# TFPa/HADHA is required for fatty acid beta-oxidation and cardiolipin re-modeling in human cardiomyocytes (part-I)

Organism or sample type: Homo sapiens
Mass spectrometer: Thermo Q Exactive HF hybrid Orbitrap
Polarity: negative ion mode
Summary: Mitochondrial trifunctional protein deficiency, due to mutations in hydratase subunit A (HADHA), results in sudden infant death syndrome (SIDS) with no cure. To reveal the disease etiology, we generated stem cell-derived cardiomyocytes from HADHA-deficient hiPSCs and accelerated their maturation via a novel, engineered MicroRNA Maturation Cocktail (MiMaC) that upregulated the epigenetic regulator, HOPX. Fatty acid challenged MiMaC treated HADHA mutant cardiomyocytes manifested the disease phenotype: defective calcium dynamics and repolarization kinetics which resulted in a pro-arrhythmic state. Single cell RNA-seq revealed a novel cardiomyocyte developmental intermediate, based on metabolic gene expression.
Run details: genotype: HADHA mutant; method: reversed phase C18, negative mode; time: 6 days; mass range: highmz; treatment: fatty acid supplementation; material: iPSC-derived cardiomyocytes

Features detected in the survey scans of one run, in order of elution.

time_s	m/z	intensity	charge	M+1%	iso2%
267	1871.075	8.1e4	-	-	-
267	1774.496	9.7e4	-	-	-
267	1862.069	3.1e4	-	-	-
267	1787.121	3.6e4	-	-	-
267	1626.073	3.2e4	-	-	-
268	1630.031	4.1e4	1	121	-
268	1816.073	2.8e4	-	-	-
268	1716.126	2.6e4	1	60	-
268	1704.095	2.2e4	-	-	-
268	1599.051	2.1e4	-	-	-
268	1820.103	8.6e4	1	116	65
268	1824.133	5.5e4	1	72	47
268	1251.759	5.2e4	1	55	-
268	1764.164	3.5e4	-	-	-
268	1635.328	3.4e4	-	-	-
268	1733.089	3.3e4	1	110	51
268	1580.101	2.2e4	-	-	-
268	1447.016	2.0e4	-	-	-
268	1739.146	1.6e4	-	-	-
268	1719.061	1.1e5	1	108	-
268	1548.066	9.3e4	1	112	65
268	1540.059	8.2e4	1	83	-
268	1277.810	5.8e4	1	72	-
268	1257.784	3.6e4	-	-	-
268	1742.051	3.5e4	-	-	-
268	1467.088	3.5e4	-	-	-
268	1502.055	3.1e4	-	-	-
268	1531.095	1.7e4	-	-	-
268	1552.073	1.6e4	-	-	-
268	1483.013	1.6e4	-	-	-
269	1311.779	1.5e4	1	96	-
269	1631.120	1.8e4	-	-	-
269	1466.085	2.5e4	-	-	-
269	1485.018	2.1e4	1	68	83
269	1279.817	2.0e4	1	35	-
269	1516.059	3.6e4	-	-	-
269	1595.030	2.0e4	-	-	-
270	1695.060	1.0e5	-	-	-
270	1572.048	8.2e4	-	-	-
270	1596.046	5.5e4	1	62	-
